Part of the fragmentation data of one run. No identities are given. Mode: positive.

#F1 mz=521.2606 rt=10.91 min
ProductMz    int
=========================
518.332      999
477.308      709
478.314      458
519.332      314
503.303      274
517.331      223
270.311      216
477.382      153
268.292      148
441.292      148

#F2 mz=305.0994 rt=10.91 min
ProductMz    int
=========================
303.146      999
243.137      500
117.993      407
129.987      407
149.019      379
303.182      342
303.106      324

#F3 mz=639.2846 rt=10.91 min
ProductMz    int
=========================
637.395      999
569.318      583
226.887      500
158.964      490
376.198      490
383.259      481
388.787      481
213.083      472
487.318      462
259.135      435

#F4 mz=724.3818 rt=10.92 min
ProductMz    int
=========================
721.495      999
720.480      921
722.497      722
453.254      639
521.360      402
449.262      273
263.159      223
351.181      210
685.432      205
523.379      203

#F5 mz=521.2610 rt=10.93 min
ProductMz    int
=========================
477.312      999
518.330      851
519.323      796
270.317      625
441.292      495
176.079      394
478.311      394

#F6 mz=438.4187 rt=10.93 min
ProductMz    int
=========================
187.077      999
401.324      832
195.005      802
227.106      711
371.151      711
331.188      696
175.070      666
149.024      636
205.111      636
436.295      636

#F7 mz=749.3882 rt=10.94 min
ProductMz    int
=========================
709.376      999
710.382      677
711.381      449
712.379      148
747.506      136
297.137      88
411.211      88
746.500      84
333.946      79
696.333      75

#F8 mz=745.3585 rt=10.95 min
ProductMz    int
=========================
709.379      999
743.488      272
713.480      238
741.504      173
564.372      162
714.470      148
425.256      139
741.419      139
600.383      131
710.383      129

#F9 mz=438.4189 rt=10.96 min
ProductMz    int
=========================
371.158      999
214.247      470
393.334      456
172.113      441
216.914      404
300.979      404
435.286      397
423.285      389
421.355      382
422.303      382

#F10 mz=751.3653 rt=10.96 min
ProductMz    int
=========================
709.379      999
711.377      610
710.383      608
712.382      190
749.487      166
411.208      150
749.530      140
297.144      124
412.221      101
393.203      70

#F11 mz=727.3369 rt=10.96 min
ProductMz    int
=========================
685.432      999
723.510      680
455.277      593
725.460      555
686.440      543
453.260      406
522.354      406
492.316      381
362.928      375
191.146      350

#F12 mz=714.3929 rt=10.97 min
ProductMz    int
=========================
711.427      999
687.452      992
521.359      846
701.471      663
367.219      627
683.415      620
712.439      613
175.072      583
191.104      583
287.164      583

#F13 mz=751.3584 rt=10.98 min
ProductMz    int
=========================
709.379      999
711.380      679
710.381      621
447.246      580
712.379      289
448.255      176
749.474      159
748.521      140
441.298      138
259.126      134

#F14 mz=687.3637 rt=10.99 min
ProductMz    int
=========================
683.425      999
685.443      737
684.436      700
685.473      509
217.119      359
684.547      327
273.216      299
305.978      299
145.103      257
434.265      252

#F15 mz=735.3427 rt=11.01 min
ProductMz    int
=========================
395.183      999
733.472      931
521.360      775
519.343      741
619.394      734
622.414      714
661.447      700
343.189      646
549.395      632
313.168      605

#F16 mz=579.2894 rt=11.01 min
ProductMz    int
=========================
577.387      999
254.279      99
576.879      84
492.541      80
441.287      79
135.081      71
411.246      69
158.969      68
282.325      68
539.325      63

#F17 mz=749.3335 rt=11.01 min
ProductMz    int
=========================
447.249      999
709.377      780
711.382      575
710.385      407
173.020      247
712.384      238
448.248      234
746.504      172
745.497      148
411.218      140

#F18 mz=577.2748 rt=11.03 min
ProductMz    int
=========================
575.384      999
283.167      767
520.572      737
441.303      686
140.080      676
217.078      676
455.326      666
341.210      615
442.312      565
575.468      555

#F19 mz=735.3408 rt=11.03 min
ProductMz    int
=========================
733.469      999
395.218      615
343.187      574
395.183      557
521.353      475
175.073      450
397.199      438
703.463      425
537.354      384
535.333      355

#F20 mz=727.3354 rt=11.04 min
ProductMz    int
=========================
723.508      999
263.164      815
685.437      787
725.472      752
725.409      574
724.514      569
725.525      563
125.094      534
453.258      425
455.211      390

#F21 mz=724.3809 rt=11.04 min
ProductMz    int
=========================
721.499      999
720.487      552
722.498      545
263.158      251
685.434      235
362.922      144
521.345      135
721.605      129
641.342      127
569.409      120

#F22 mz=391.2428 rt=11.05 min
ProductMz    int
=========================
389.264      999
389.175      294
371.267      171
238.171      168
150.036      165
252.880      153
147.039      141
253.063      141
350.979      138
172.118      135

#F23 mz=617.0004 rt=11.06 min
ProductMz    int
=========================
283.049      999
613.342      848
297.079      747
299.075      686
615.396      676
225.054      636
295.194      616
481.275      616
301.057      595
613.925      585

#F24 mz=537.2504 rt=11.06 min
ProductMz    int
=========================
535.318      999
265.955      726
184.892      693
521.368      693
199.145      613
496.271      613
226.956      602
507.303      590
268.299      579
282.316      567

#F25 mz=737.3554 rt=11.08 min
ProductMz    int
=========================
735.512      999
395.181      318
733.487      259
734.497      228
479.272      125
396.185      120
345.199      115
175.071      114
537.355      112
430.915      111

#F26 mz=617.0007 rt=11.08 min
ProductMz    int
=========================
283.041      999
613.332      773
357.069      735
281.052      697
614.429      650
300.055      631
355.067      612
613.461      612
299.086      584
371.099      565

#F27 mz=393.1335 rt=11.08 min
ProductMz    int
=========================
391.321      999
226.948      713
390.186      613
390.263      487
125.133      470
391.269      436
149.027      411
256.264      394
323.124      369
391.196      361

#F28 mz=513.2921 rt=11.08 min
ProductMz    int
=========================
511.281      999
175.018      652
510.571      564
507.339      483
193.074      451
385.198      451
471.798      443
122.098      427
226.951      419
260.165      419

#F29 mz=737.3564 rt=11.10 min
ProductMz    int
=========================
735.502      999
395.182      321
521.361      183
229.117      172
345.199      153
396.187      146
535.368      136
519.341      122
430.916      120
719.483      120

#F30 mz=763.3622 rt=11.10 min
ProductMz    int
=========================
761.494      999
603.398      710
760.584      551
203.138      479
563.362      470
587.405      456
759.468      344
547.378      325
685.464      312
519.334      303

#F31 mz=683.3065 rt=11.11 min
ProductMz    int
=========================
681.437      999
177.090      666
622.465      507
680.476      492
613.337      469
137.060      409
187.107      409
389.286      409
643.495      409
679.471      409

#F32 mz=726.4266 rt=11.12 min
ProductMz    int
=========================
723.508      999
724.526      622
722.499      445
189.098      425
685.424      385
449.263      345
427.323      317
281.144      301
573.429      293
177.092      269

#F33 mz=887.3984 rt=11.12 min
ProductMz    int
=========================
455.312      999
609.270      443
591.261      399
456.317      389
608.262      282
549.252      270
885.575      245
592.265      194
814.529      190
551.263      188

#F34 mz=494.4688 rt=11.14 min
ProductMz    int
=========================
455.311      999
226.948      293
456.307      247
447.378      196
492.327      168
491.334      166
491.526      145
492.542      130
491.303      124
93.070       96

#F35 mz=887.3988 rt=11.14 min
ProductMz    int
=========================
609.267      999
455.311      739
591.254      280
610.274      278
549.244      262
884.580      259
456.315      248
548.237      246
608.257      218
497.381      207

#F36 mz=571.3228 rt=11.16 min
ProductMz    int
=========================
231.133      999
569.314      478
232.134      158
226.947      143
571.323      130
568.386      98
285.201      90
415.316      81
184.022      79
569.470      76

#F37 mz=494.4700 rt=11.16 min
ProductMz    int
=========================
455.311      999
226.950      373
158.961      288
456.308      257
492.545      179
491.318      175
447.379      144
491.352      126
492.438      105
201.038      101

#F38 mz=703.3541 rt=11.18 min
ProductMz    int
=========================
701.473      999
520.340      169
519.341      158
430.915      117
700.477      98
603.399      88
158.965      75
684.466      72
231.133      69
226.950      67

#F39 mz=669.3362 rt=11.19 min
ProductMz    int
=========================
667.401      999
666.979      520
362.916      485
226.951      420
601.437      402
666.466      372
432.919      367
203.107      355
343.113      319
135.121      313

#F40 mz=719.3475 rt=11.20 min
ProductMz    int
=========================
717.468      999
603.403      239
379.188      204
604.404      194
701.478      190
605.414      177
589.424      169
493.331      154
327.194      139
577.387      139

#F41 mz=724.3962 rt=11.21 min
ProductMz    int
=========================
721.501      999
722.504      739
605.414      228
720.489      220
663.458      152
451.312      123
606.419      118
705.500      116
646.453      109
647.487      109

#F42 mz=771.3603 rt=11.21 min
ProductMz    int
=========================
769.503      999
447.249      834
767.519      754
226.950      636
701.478      486
498.894      417
725.478      344
281.106      341
427.202      333
703.483      333

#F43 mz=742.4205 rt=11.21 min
ProductMz    int
=========================
740.537      999
467.278      737
685.474      694
217.117      638
738.497      638
704.487      588
740.496      567
706.491      560
535.416      531
559.394      496

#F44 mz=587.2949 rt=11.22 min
ProductMz    int
=========================
150.125      999
585.445      397
585.315      283
585.364      274
248.132      217
587.303      205
226.950      202
150.095      199
584.448      199
282.975      196

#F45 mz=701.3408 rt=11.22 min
ProductMz    int
=========================
669.450      999
519.340      657
670.456      560
685.480      443
430.912      375
683.463      272
520.346      267
603.395      247
699.457      243
686.484      204

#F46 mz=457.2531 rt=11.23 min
ProductMz    int
=========================
455.310      999
345.216      146
120.965      130
233.085      100
363.220      89
432.853      81
419.402      70
455.201      69
275.125      68
444.308      66

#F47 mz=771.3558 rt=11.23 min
ProductMz    int
=========================
447.250      999
769.524      686
703.488      322
448.259      279
463.279      276
768.574      276
767.590      264
768.479      256
768.521      256
639.444      247

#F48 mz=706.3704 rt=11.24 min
ProductMz    int
=========================
703.487      999
704.492      355
702.477      201
601.420      172
519.342      148
686.487      145
685.478      128
520.350      108
670.445      95
430.906      92

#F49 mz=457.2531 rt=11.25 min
ProductMz    int
=========================
455.312      999
345.216      712
233.090      190
346.218      130
120.965      122
347.220      54
434.310      52
454.338      51
455.214      49
155.071      46

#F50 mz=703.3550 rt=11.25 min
ProductMz    int
=========================
701.474      999
519.346      494
683.469      157
520.346      150
685.477      145
226.950      110
601.412      110
158.962      101
699.456      95
243.135      95

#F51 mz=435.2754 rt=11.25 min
ProductMz    int
=========================
149.024      999
98.984       956
433.127      834
433.196      834
214.248      782
242.284      669
294.238      617
433.392      617
121.074      504
321.863      495

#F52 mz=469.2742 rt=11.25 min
ProductMz    int
=========================
466.537      999
467.529      944
175.020      754
215.137      469
172.113      442
351.222      414
207.051      374
211.061      367
163.115      353
467.302      347

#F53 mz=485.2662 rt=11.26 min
ProductMz    int
=========================
441.299      999
442.294      908
483.264      897
482.554      885
482.382      692
98.985       658
418.213      636
141.128      579
173.025      556
219.064      545

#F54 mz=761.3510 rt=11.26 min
ProductMz    int
=========================
559.376      999
759.522      759
560.378      579
395.185      446
615.393      437
759.468      416
197.058      395
369.211      347
341.020      339
482.303      334

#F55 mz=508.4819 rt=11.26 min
ProductMz    int
=========================
463.373      999
437.233      750
506.561      729
442.297      640
441.286      589
188.064      560
242.283      510
139.084      500
466.491      490
369.943      480

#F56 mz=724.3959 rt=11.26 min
ProductMz    int
=========================
721.498      999
722.508      813
720.493      333
605.415      310
195.098      216
261.148      210
319.222      184
455.263      184
451.318      169
705.504      164

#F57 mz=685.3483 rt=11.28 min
ProductMz    int
=========================
683.439      999
150.128      123
682.540      102
396.258      97
152.044      91
667.496      85
667.451      82
133.100      77
197.059      76
231.140      76

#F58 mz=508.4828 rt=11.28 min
ProductMz    int
=========================
505.331      999
441.300      728
437.239      660
469.325      593
175.091      491
270.317      491
470.339      491
439.237      440
442.301      440
471.110      440

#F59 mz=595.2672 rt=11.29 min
ProductMz    int
=========================
497.279      999
498.279      371
553.342      238
441.221      174
593.413      155
525.288      134
442.218      133
593.369      108
526.288      78
515.290      77

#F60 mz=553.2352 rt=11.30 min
ProductMz    int
=========================
497.278      999
498.281      406
551.352      240
499.285      89
441.216      72
551.629      70
550.630      49
442.213      46
515.283      37

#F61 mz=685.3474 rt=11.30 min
ProductMz    int
=========================
683.435      999
667.459      123
150.128      87
615.311      77
629.457      68
683.545      67
307.225      63
682.523      63
681.410      61
510.341      59

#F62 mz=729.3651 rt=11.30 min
ProductMz    int
=========================
455.274      999
727.464      961
726.557      346
456.279      264
727.566      229
457.286      145
725.511      138
450.254      106
517.315      98
175.145      97

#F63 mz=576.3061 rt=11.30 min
ProductMz    int
=========================
520.353      999
475.296      725
363.171      385
307.105      380
521.353      334
476.296      292
251.044      174
364.175      174
252.048      131
520.585      117

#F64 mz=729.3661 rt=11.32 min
ProductMz    int
=========================
455.275      999
727.463      659
456.276      305
175.073      117
727.564      91
726.701      79
726.557      75
457.286      61
686.433      60
395.186      56

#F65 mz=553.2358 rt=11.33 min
ProductMz    int
=========================
551.353      999
497.278      979
498.276      436
550.631      366
495.386      153
553.238      119
277.131      111
465.241      111
93.068       109
107.072      107

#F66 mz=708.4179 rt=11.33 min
ProductMz    int
=========================
705.503      999
706.508      535
704.486      141
245.152      49
645.491      48
273.217      31

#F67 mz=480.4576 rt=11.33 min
ProductMz    int
=========================
441.296      999
442.302      703
297.163      385
98.981       335
393.213      318
478.321      318
440.310      301
149.026      290
306.165      290
211.107      285

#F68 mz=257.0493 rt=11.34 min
ProductMz    int
=========================
95.892       999
188.131      999
240.155      999
255.118      836
173.129      816
243.857      734

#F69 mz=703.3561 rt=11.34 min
ProductMz    int
=========================
701.474      999
587.407      197
245.151      164
601.384      155
467.312      137
685.478      136
700.462      128
686.482      109
226.951      102
699.456      85

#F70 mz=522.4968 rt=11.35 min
ProductMz    int
=========================
270.314      999
485.361      680
519.319      542
184.886      456
520.575      421
320.861      390
456.318      370
388.840      355
519.556      355
191.115      325

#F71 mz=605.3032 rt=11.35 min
ProductMz    int
=========================
603.401      999
173.076      618
401.938      561
551.380      467
601.473      431
603.465      403
362.945      395
509.722      388
144.091      381
303.103      374

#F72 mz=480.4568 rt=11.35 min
ProductMz    int
=========================
439.315      999
478.515      539
441.292      482
226.954      432
477.276      425
256.294      404
347.247      397
217.046      361
294.112      354
149.024      347

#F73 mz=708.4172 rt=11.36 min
ProductMz    int
=========================
705.502      999
706.509      523
704.495      433
588.408      79
672.457      70
589.413      68
226.952      58
273.217      50
673.455      47
336.946      47

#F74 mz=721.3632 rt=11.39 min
ProductMz    int
=========================
719.485      999
521.358      739
718.476      256
522.361      226
717.472      214
703.486      188
561.388      182
687.493      175
379.185      144
603.398      111

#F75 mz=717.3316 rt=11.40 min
ProductMz    int
=========================
521.359      999
687.489      253
703.481      216
522.355      212
689.477      202
226.947      197
517.369      192
325.176      188
261.146      177
495.352      176

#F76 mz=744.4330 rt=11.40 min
ProductMz    int
=========================
547.378      999
742.562      939
741.467      898
243.138      664
742.450      664
175.074      650
713.478      590
271.165      557
686.493      543
362.936      510

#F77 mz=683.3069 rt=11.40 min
ProductMz    int
=========================
681.439      999
645.489      885
177.087      710
193.154      684
226.948      649
631.486      649
663.499      649
665.495      649
150.102      544
217.199      526

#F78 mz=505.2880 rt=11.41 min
ProductMz    int
=========================
445.367      999
446.367      415
437.234      382
502.389      353
165.050      320
243.122      280
270.330      269
503.282      264
347.287      207
503.406      202

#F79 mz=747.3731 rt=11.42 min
ProductMz    int
=========================
745.495      999
547.377      891
744.576      547
548.379      434
327.191      417
745.578      386
261.141      296
231.143      288
379.184      271
710.384      268

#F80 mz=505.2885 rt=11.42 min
ProductMz    int
=========================
445.364      999
163.069      578
417.334      392
446.362      344
503.287      305
502.385      276
347.289      263
437.236      246
184.882      240
122.069      214

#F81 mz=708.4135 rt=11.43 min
ProductMz    int
=========================
705.500      999
706.509      691
704.492      580
177.090      222
189.092      207
329.207      168
627.479      168
175.074      166
217.155      164
284.161      146

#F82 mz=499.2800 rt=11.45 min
ProductMz    int
=========================
226.950      999
497.397      305
175.149      233
362.930      192
430.901      192
456.311      192
458.947      192
497.226      171
496.570      148
158.962      143

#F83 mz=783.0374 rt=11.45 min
ProductMz    int
=========================
781.186      999
781.517      200
779.507      119
780.530      90
635.422      84
175.071      80
342.022      68
618.425      62
718.517      60
282.052      54

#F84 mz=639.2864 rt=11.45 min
ProductMz    int
=========================
637.449      999
636.429      663
637.404      652
569.309      600
232.127      579
319.165      568
265.137      558
271.133      537
384.191      537
636.625      537

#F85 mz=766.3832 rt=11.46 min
ProductMz    int
=========================
763.507      999
305.172      991
764.515      525
617.409      508
748.520      466
747.518      424
521.345      411
509.285      336
566.885      323
581.438      298

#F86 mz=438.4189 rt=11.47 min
ProductMz    int
=========================
214.248      999
242.285      974
416.265      787
217.108      712
315.157      687
186.226      637
229.126      625
377.156      562
435.186      562
369.781      549

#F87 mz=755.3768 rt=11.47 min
ProductMz    int
=========================
481.294      999
753.514      524
313.141      462
482.292      363
479.276      245
751.524      225
707.519      197
689.471      190
655.427      172
687.494      170

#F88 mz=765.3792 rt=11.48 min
ProductMz    int
=========================
763.502      999
521.360      806
761.588      460
761.497      407
747.505      373
518.380      343
461.255      335
393.273      320
305.167      317
226.950      313

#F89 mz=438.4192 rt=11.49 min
ProductMz    int
=========================
371.163      999
232.982      846
315.108      763
167.034      749
243.293      735
368.955      694
435.236      680
150.027      652
435.290      652
163.069      624

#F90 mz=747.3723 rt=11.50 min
ProductMz    int
=========================
745.499      999
519.344      265
685.476      228
744.569      216
467.315      207
587.411      181
588.403      159
745.576      147
686.480      143
715.486      141

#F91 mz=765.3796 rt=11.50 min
ProductMz    int
=========================
521.355      999
763.511      932
701.466      694
747.531      572
762.496      555
761.580      538
761.502      533
226.946      472
651.382      461
175.068      433

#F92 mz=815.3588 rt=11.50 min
ProductMz    int
=========================
447.246      999
745.497      939
150.130      812
471.270      726
455.326      632
226.947      572
681.440      572
519.350      564
747.508      546
158.961      530

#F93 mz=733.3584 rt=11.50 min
ProductMz    int
=========================
731.523      999
393.205      945
730.506      776
455.275      703
729.506      696
395.176      446
379.188      392
621.406      357
151.074      350
685.467      342

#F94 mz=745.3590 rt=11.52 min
ProductMz    int
=========================
519.342      999
587.405      701
520.345      563
742.556      375
685.476      309
743.548      281
686.478      250
687.493      209
743.482      209
301.135      202

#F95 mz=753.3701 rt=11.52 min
ProductMz    int
=========================
481.291      999
750.536      645
749.532      622
751.493      534
751.523      448
751.505      345
448.252      335
245.142      320
482.299      273
687.494      273

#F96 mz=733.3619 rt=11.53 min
ProductMz    int
=========================
731.519      999
547.375      559
519.341      327
393.206      298
217.103      238
729.504      190
548.369      175
561.380      170
605.429      154
730.500      146

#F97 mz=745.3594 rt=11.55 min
ProductMz    int
=========================
519.340      999
587.406      382
667.459      343
685.472      319
743.490      311
741.457      309
177.087      285
615.431      280
520.349      275
447.253      259

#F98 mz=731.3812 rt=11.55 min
ProductMz    int
=========================
729.494      999
728.465      497
547.377      381
727.463      291
728.567      245
455.273      243
699.493      227
714.501      178
139.074      176
161.088      157

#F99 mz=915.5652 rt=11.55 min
ProductMz    int
=========================
469.362      999
470.368      307
471.368      97
472.370      48
640.282      46
251.132      39
334.208      39
217.103      39
528.123      38
469.166      37

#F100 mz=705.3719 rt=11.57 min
ProductMz    int
=========================
703.487      999
702.477      704
701.474      496
673.475      334
687.493      229
430.913      215
674.479      149
362.921      136
245.149      113
688.497      101

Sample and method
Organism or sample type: Cyanobacteria
MS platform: maXis
Preparation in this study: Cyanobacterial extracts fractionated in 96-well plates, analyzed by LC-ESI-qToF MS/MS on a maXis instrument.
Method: LC-ESI-qToF MS/MS, maXis
Dataset: Cyanobacteria
MassIVE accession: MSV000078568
